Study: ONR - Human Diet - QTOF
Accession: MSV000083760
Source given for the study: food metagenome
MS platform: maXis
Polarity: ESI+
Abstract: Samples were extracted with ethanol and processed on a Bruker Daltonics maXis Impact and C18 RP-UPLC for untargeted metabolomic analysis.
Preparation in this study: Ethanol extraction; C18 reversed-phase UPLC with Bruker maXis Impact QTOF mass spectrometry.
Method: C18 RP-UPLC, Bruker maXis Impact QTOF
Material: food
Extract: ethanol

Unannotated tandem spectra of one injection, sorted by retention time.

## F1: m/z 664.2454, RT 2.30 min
622.028 100
664.246 61
623.032 15
502.189 9
220.116 6
148.062 5
503.191 3

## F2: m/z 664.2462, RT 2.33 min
622.031 100
664.248 55
502.194 15
148.059 6
540.007 5
623.067 5
623.037 5
220.120 4
477.991 4

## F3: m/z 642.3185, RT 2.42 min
642.319 100
365.156 24
331.160 12
602.025 11
382.186 6
513.283 5
261.145 5
197.102 5
495.271 4
400.199 4
340.168 4
112.086 4

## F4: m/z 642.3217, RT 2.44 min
642.321 100
365.159 16
602.020 15
331.161 9
513.275 8
400.222 7
382.187 6
157.101 5
366.163 5
467.267 4

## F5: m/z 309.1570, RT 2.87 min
275.091 100
225.075 84
181.049 70
129.025 36
231.064 33
151.038 30
260.068 22
173.051 21
276.095 16
242.056 10
226.078 10
280.121 8
253.145 8
182.051 8

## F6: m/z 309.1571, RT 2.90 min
275.091 100
225.075 75
181.049 69
129.026 39
231.065 31
151.039 23
173.052 21
260.068 17
276.095 15
182.053 9
242.057 9
226.079 9
280.122 6
104.107 5

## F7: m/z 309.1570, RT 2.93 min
275.091 100
225.076 77
181.049 74
129.026 42
231.065 36
151.038 27
173.052 22
260.068 20
276.094 16
226.079 9
182.053 8
242.058 8
146.036 5
280.122 5

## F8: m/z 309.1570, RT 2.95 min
275.091 100
225.076 79
181.049 75
129.026 42
231.065 36
151.039 26
173.052 22
260.068 20
276.095 15
242.057 9
182.052 9
226.079 8
146.036 6
104.107 6

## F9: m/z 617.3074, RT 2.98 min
540.005 100
309.156 95
558.232 64
477.990 36
558.015 36
225.075 34
559.238 28
427.139 25
475.995 23
393.970 23
280.123 21
455.989 20
275.091 19
415.973 15

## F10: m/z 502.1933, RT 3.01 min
220.119 100
202.109 41
502.193 38
160.061 21
221.122 13
203.112 6
121.028 3
161.063 2

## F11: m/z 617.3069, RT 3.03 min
558.233 100
309.157 45
427.139 43
540.006 37
559.237 35
225.076 25
499.161 23
345.097 16
477.989 13
428.143 12
558.017 12
275.092 10
393.970 9
560.239 9

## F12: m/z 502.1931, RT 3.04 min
220.119 100
202.109 42
502.193 33
160.061 24
221.123 12
203.112 7
225.076 4
309.158 4
275.092 3
121.029 3
161.064 2
280.122 2

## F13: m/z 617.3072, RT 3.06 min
558.233 100
309.157 54
540.006 47
427.139 44
559.237 32
225.076 29
499.159 20
477.989 19
558.015 19
345.096 17
393.972 13
428.143 13
275.092 12
475.993 11

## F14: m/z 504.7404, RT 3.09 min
309.157 100
225.076 94
275.092 81
280.122 68
173.052 25
276.095 15
226.078 15
181.050 12
220.120 11
310.160 8
129.025 7
502.193 7
334.166 7
330.109 6

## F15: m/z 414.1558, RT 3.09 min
275.126 100
414.156 58
235.132 15
276.129 15
136.063 6
280.191 6
136.073 5
355.082 5
162.042 5
147.080 4
149.096 4
236.135 3
280.078 3
191.106 3

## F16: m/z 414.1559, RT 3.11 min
275.125 100
414.156 54
235.132 17
276.130 16
355.081 6
149.095 6
280.191 4
236.136 3
131.086 3
257.115 3
294.207 2
213.088 2
99.044 2
173.094 2

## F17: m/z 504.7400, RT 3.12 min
502.193 100
148.061 41
503.196 29
220.119 29
202.108 10
121.028 8
382.172 8
309.157 6
225.076 5
280.122 5
275.091 4
221.122 4
149.063 3
136.061 2

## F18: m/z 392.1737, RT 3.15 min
312.217 100
253.143 65
313.220 17
191.106 13
149.096 12
235.131 10
254.148 7
147.080 7
173.095 6
129.101 5
131.086 5
136.077 4
110.071 4
120.082 4

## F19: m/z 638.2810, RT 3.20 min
221.081 100
579.206 24
638.281 18
222.084 14
580.210 7
177.055 3

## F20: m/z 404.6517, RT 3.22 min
133.043 100
275.092 30
383.113 10
375.114 10
319.080 9
323.196 9
225.077 7
134.045 7
231.065 7
230.137 7
351.085 6
276.096 5
355.116 5
86.096 5

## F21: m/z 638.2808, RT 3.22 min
221.081 100
579.207 21
638.280 20
222.084 16
580.209 7
177.055 4
581.213 2

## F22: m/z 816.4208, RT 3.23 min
186.088 100
816.421 85
532.271 40
285.157 35
500.244 34
482.233 30
557.269 25
401.176 23
445.237 22
685.324 21
372.186 20
216.098 17
297.159 16
297.121 15

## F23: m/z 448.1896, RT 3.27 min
418.653 100
148.062 69
419.153 54
220.119 52
195.065 50
225.076 46
382.172 33
202.109 20
342.122 19
448.189 19
181.049 18
419.656 14
160.061 11
383.113 10

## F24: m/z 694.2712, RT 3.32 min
635.198 100
636.201 34
694.271 29
473.145 23
637.202 8
474.149 5
427.139 4
617.189 3
275.091 2

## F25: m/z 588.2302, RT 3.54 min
220.119 100
588.231 46
202.109 38
160.061 16
221.121 13
207.065 6
203.112 6
382.172 5

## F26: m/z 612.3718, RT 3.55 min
301.150 100
226.119 27
199.144 24
302.154 19
204.098 19
171.149 17
284.124 14
610.211 10
414.232 8
198.125 8
187.073 8
186.087 7
86.096 5
227.120 3

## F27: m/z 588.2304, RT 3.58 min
220.119 100
588.230 49
202.108 34
221.123 16
488.281 13
160.061 11
251.091 9
110.071 8
86.096 7
136.074 7
207.062 6
586.212 5
473.146 5
201.122 5

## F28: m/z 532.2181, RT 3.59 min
473.145 100
474.148 27
275.092 15
532.218 7
297.113 6
342.110 6
265.086 6
325.107 6
293.081 5
475.150 5
231.065 4
143.034 3
276.094 3
357.133 2

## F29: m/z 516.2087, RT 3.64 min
516.208 100
220.119 45
148.061 39
135.044 19
202.109 18
160.061 6
221.122 6
149.064 3
203.111 2
136.060 2
136.051 2
153.054 1
185.082 1

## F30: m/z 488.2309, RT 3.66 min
429.155 100
486.198 55
220.119 38
148.062 34
430.158 28
216.097 11
202.108 11
244.092 9
221.122 6
414.131 6
431.161 6
137.059 6
263.137 5
199.071 4

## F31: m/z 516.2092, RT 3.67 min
516.209 100
220.119 56
148.061 46
135.044 23
202.109 22
160.061 7
221.122 7
149.064 4
169.096 3
203.112 2
136.062 2
136.048 2
185.083 2
153.055 1

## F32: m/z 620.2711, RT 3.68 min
540.006 100
561.197 94
381.133 89
620.269 48
543.186 40
477.990 34
562.199 33
558.016 31
399.143 23
382.138 21
393.970 19
475.993 19
455.987 17
544.189 17

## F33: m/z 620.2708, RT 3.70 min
540.006 100
477.989 42
558.017 37
381.133 26
393.971 23
475.994 23
455.987 21
561.197 20
620.268 19
541.009 15
415.973 15
331.955 13
413.978 12
543.185 12

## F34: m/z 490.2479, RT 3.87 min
221.080 100
177.054 15
222.084 14
195.066 9
429.139 7
459.129 6
145.028 5
147.044 4
413.124 4
431.175 3
225.076 3
261.077 3
458.672 3
206.058 2

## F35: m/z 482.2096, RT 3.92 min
195.065 100
151.039 33
473.145 18
196.068 13
423.136 9
147.043 8
427.137 8
275.091 8
452.672 5
453.174 4
319.083 4
152.043 4
119.048 4
474.150 3

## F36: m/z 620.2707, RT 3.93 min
381.134 100
561.197 46
382.137 25
540.006 21
620.270 16
562.200 15
477.990 8
558.017 8
369.134 6
383.145 5
393.970 5
455.989 4
399.145 4
475.993 4

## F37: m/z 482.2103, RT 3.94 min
195.065 100
151.039 30
473.144 16
427.139 10
196.069 9
147.044 8
423.137 8
275.093 7
474.145 5
179.069 5
453.173 4
452.674 3
119.048 3
152.042 3

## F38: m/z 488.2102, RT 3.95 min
221.081 100
364.154 33
177.054 18
107.049 15
365.160 11
222.084 11
220.119 10
154.085 9
260.128 7
429.135 7
165.054 6
459.130 6
145.029 5
195.065 5

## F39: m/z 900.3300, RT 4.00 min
900.328 100
617.186 91
841.256 65
842.260 31
207.066 28
473.148 28
676.258 25
618.191 25
532.222 24
533.228 13
843.259 9
455.138 8
474.141 7
427.137 7

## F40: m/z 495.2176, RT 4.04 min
221.081 100
177.055 22
436.144 21
473.145 17
222.084 13
145.028 10
427.138 8
275.092 8
147.044 7
465.680 6
474.150 5
466.182 4
437.147 4
119.049 3

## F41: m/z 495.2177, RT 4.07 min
221.081 100
436.143 20
177.054 18
473.144 14
222.084 14
427.139 8
145.028 8
465.681 7
147.044 6
275.092 6
319.082 6
225.076 6
466.182 5
474.148 4

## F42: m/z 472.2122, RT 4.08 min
107.049 100
260.128 42
154.086 36
366.170 24
261.129 9
108.052 8
155.088 6
367.170 6
251.092 6
364.154 6
221.080 5
86.096 5
183.148 4
120.080 4

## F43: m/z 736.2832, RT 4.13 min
736.282 100
382.172 46
220.119 27
202.109 13
337.107 11
383.175 8
251.090 6
148.062 6
305.084 6
644.008 6
207.064 5
201.055 5
706.278 4
733.296 3

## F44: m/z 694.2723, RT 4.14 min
694.274 100
220.119 62
251.091 44
202.109 31
382.173 14
207.065 13
221.120 9
252.095 8
160.063 7
588.224 6
636.179 6
107.049 5
148.063 5
582.230 4

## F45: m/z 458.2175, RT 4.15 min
381.133 100
399.144 32
382.137 28
369.134 28
309.112 10
400.147 9
366.110 8
370.137 7
277.086 7
294.088 4
291.101 4
349.107 4
458.217 4
290.094 4

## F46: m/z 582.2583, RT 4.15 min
221.081 100
582.257 31
192.124 18
222.084 14
316.176 14
298.167 10
177.053 5
523.196 5
269.141 5
210.135 4
150.077 3
317.179 3
580.295 3
193.128 3

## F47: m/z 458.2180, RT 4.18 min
381.133 100
369.134 28
399.144 27
382.137 25
309.112 10
277.086 8
366.111 8
400.147 7
370.138 7
294.089 4
349.108 4
137.060 4
290.093 4
383.138 4

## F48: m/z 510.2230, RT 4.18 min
251.092 100
252.095 15
473.143 11
147.044 10
207.065 10
175.039 9
275.091 8
319.082 8
427.139 6
451.148 6
225.076 5
480.684 4
451.652 4
119.050 4

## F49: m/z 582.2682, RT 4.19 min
221.081 100
222.084 14
582.261 12
177.055 8
192.124 7
523.196 5
107.050 4
298.166 3
316.176 3
269.140 3
251.092 3
210.134 2

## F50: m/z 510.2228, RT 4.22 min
251.091 100
252.095 17
175.040 11
207.066 10
319.083 10
147.044 10
225.075 9
473.144 8
411.111 7
275.091 6
427.139 5
480.682 5
451.151 4
179.070 4

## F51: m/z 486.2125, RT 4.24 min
427.139 100
428.142 28
412.117 10
337.107 7
429.148 6
383.113 6
486.212 6
351.087 5
365.100 4
335.093 3
333.078 3
368.092 3
291.101 3
352.092 2

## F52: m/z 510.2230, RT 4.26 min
251.091 100
252.094 13
473.144 12
207.066 10
275.092 8
427.139 8
175.038 7
451.149 7
147.043 6
165.054 5
480.687 5
343.118 5
481.187 4
474.147 4

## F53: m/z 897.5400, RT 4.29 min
529.299 100
897.535 44
530.301 27
532.218 26
282.181 26
473.144 20
502.251 19
270.180 17
341.254 16
455.130 14
197.128 14
395.268 12
367.269 11
169.132 10

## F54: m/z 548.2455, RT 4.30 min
251.091 100
221.081 24
374.084 16
252.095 12
546.087 11
107.048 9
222.085 7
440.046 6
179.071 6
207.066 5
169.046 5
147.041 5
423.147 5
489.163 5

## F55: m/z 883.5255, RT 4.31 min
543.315 100
883.525 50
544.317 32
183.148 13
313.224 11
242.151 10
211.144 9
341.221 7
545.319 7
551.355 6
325.188 6
268.165 6
412.219 6
525.303 6

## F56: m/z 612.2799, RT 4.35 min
357.133 100
165.054 44
251.090 42
207.065 31
358.138 24
612.281 17
609.277 10
553.205 9
252.093 9
239.071 6
271.094 6
121.028 5
107.048 5
166.057 4

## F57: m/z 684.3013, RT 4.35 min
607.220 100
625.229 98
684.302 85
626.230 47
608.219 40
411.141 36
410.134 27
409.129 25
427.140 15
365.102 15
595.219 12
428.146 10
627.237 8
412.144 8

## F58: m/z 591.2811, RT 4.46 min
535.197 100
536.201 18
275.091 10
107.048 8
294.113 7
188.070 5
311.140 5
205.096 3
537.203 3
295.116 3
121.028 2
185.130 2
167.070 2
222.092 2

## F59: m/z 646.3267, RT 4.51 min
221.081 100
107.049 32
644.012 25
188.070 20
294.111 15
251.091 14
590.202 14
205.097 14
177.054 12
311.138 12
316.131 10
222.087 9
236.107 8
423.240 7

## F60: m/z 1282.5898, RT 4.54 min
1282.586 100
866.410 44
867.411 17
750.315 16
333.064 16
767.344 16
355.048 15
849.388 15
582.265 13
510.266 13
565.239 13
768.338 9
622.253 8
202.115 8

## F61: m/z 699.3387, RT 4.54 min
251.091 100
221.081 40
699.344 27
107.050 18
311.091 14
372.128 14
193.049 13
252.095 12
121.028 10
355.047 10
191.072 9
639.210 9
578.229 8
222.086 8

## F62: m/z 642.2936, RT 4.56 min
226.118 100
316.128 51
333.063 45
421.186 32
536.248 31
251.092 31
115.085 28
294.111 27
198.123 26
107.048 25
642.294 17
205.098 12
311.141 12
422.175 11

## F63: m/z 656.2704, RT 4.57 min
195.065 100
207.065 30
656.270 17
597.197 12
179.070 12
196.069 11
147.044 9
403.138 6
151.039 6
598.201 4
208.069 4
175.039 3

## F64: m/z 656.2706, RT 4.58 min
195.065 100
207.065 35
179.070 13
656.270 12
196.068 12
147.044 11
597.196 9
151.039 8
403.138 5
175.038 4
208.068 4
598.200 3
119.049 2

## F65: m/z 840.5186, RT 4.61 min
585.362 100
840.521 82
565.372 49
466.303 48
211.145 44
310.212 43
586.365 27
367.234 25
183.149 24
221.081 16
467.306 13
566.373 12
375.223 11
537.374 11

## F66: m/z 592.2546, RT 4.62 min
533.180 100
534.186 35
107.049 16
535.191 12
592.254 12
517.183 9
411.150 5
251.089 5
489.157 4
236.108 3
487.143 3
191.071 3
207.067 3
221.076 3

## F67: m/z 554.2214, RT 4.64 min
239.037 100
283.064 99
107.049 67
554.221 24
389.105 23
281.047 20
284.067 18
240.040 12
271.096 11
108.052 8
390.109 8
495.147 7
340.120 6
285.062 6

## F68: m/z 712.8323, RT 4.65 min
221.080 100
207.064 22
107.049 15
222.089 14
653.222 9
251.093 8
236.106 7
177.054 7
265.134 6
654.229 6
710.287 5
433.146 5
294.110 5
209.080 5

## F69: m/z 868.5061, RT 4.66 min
868.506 100
230.113 2

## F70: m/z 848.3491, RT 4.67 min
221.081 100
848.348 45
177.054 24
789.273 21
179.071 20
222.084 11
790.280 10
147.044 10
569.202 6
373.127 4
791.290 3
180.074 2
178.058 2
325.112 2

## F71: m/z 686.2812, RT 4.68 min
225.076 100
207.064 35
221.081 32
226.079 19
686.281 16
147.044 13
179.070 13
181.051 12
107.049 11
222.086 10
683.290 8
208.066 6
251.095 6
403.135 5

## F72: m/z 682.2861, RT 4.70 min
221.081 100
207.065 31
682.286 17
623.212 16
222.084 14
179.070 12
147.044 8
624.216 7
403.139 5
177.054 4
208.068 4
175.039 3

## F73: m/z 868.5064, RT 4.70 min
868.507 100
230.113 30
265.134 10
251.091 10
231.102 7
371.184 5
532.218 5
236.108 4
191.073 4
866.413 3
107.046 3
342.148 3
177.057 2
809.279 2

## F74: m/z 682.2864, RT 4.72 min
221.081 100
207.065 33
222.084 14
623.212 13
179.070 13
682.285 13
147.044 11
624.215 5
177.055 5
403.139 4
208.068 4
175.039 4
119.049 2

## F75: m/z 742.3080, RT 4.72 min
251.091 100
207.065 23
252.095 16
742.307 13
209.080 9
177.054 8
683.232 5
433.149 4
175.039 4
208.069 3
253.096 2

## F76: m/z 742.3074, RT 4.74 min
251.091 100
207.065 24
252.095 16
742.307 12
177.054 7
209.081 7
683.232 4
175.039 3
208.068 3
433.148 3
253.096 2

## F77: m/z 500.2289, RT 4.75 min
381.133 100
357.133 43
165.054 39
251.092 34
207.066 31
107.048 27
358.139 23
441.153 22
382.139 17
309.112 11
366.109 10
162.069 10
177.053 9
121.027 8

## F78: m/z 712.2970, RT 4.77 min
251.092 100
207.065 24
252.095 16
712.297 12
179.070 8
147.044 6
653.223 4
403.139 4
175.039 3
208.069 3

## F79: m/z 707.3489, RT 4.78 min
251.092 100
207.065 21
179.070 7
147.044 5
653.223 4
403.138 4
175.039 4
252.095 3

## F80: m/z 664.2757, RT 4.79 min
221.081 100
107.050 19
222.084 18
236.107 12
664.278 12
177.058 10
622.028 9
235.062 7
207.065 6
147.045 5
220.071 5
251.093 5
280.156 5
605.206 4

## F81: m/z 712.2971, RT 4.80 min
251.091 100
207.065 22
252.095 15
712.296 10
179.070 6
147.044 6
175.039 3
403.139 3
653.224 3
208.069 2

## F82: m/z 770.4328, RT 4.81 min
770.432 100
177.055 60
768.418 12
178.057 6
221.076 2
87.044 2
145.027 2
251.090 2

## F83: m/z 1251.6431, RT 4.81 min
1251.644 100
966.471 85
636.371 39
967.481 38
835.467 29
707.409 21
968.483 15
1067.519 15
836.474 13
422.240 13
637.379 13
351.202 11
550.297 9
869.419 8

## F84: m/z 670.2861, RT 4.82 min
195.065 100
207.065 36
193.086 19
670.287 13
196.069 10
151.039 9
611.213 9
175.040 6
208.068 5
165.091 4
162.068 4
417.152 4
194.089 3
107.048 2

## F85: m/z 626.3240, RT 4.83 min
623.031 100
624.033 28
541.009 12
107.049 11
559.020 5
622.026 5
294.111 4
478.992 4
236.107 4
477.993 3
540.008 3
185.127 3
177.054 3
254.150 3

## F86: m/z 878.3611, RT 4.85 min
221.081 100
878.360 52
207.066 19
819.284 17
222.084 17
179.070 14
820.291 11
147.043 8
205.051 7
177.054 5
251.092 5
208.070 4
821.290 4
175.040 3

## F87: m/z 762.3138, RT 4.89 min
195.065 100
207.065 33
762.311 27
196.069 15
509.178 11
703.236 10
179.070 10
313.104 9
107.049 9
704.238 8
147.043 6
151.039 5
140.066 3
328.134 3

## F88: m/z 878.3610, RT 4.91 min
221.081 100
878.361 48
207.065 23
819.283 21
179.071 16
222.084 14
820.290 10
147.044 9
177.056 4
205.050 4
821.290 3
599.213 3
223.062 3
119.050 2

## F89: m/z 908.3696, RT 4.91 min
251.091 100
908.371 41
207.065 17
252.095 13
179.069 11
849.299 7
147.044 6
221.080 5
599.213 4
205.051 4
850.297 3
135.002 2
401.123 2
223.061 2

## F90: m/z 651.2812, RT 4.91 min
294.113 100
311.139 93
292.128 65
120.080 48
205.098 38
177.054 34
236.104 32
251.093 29
398.172 27
188.071 26
293.131 22
265.133 20
295.117 20
207.113 20

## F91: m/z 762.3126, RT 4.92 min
195.065 100
207.065 49
762.312 39
179.070 20
703.234 15
509.185 14
107.049 13
704.240 12
196.067 11
151.038 10
147.043 9
140.067 9
208.067 7
391.095 6
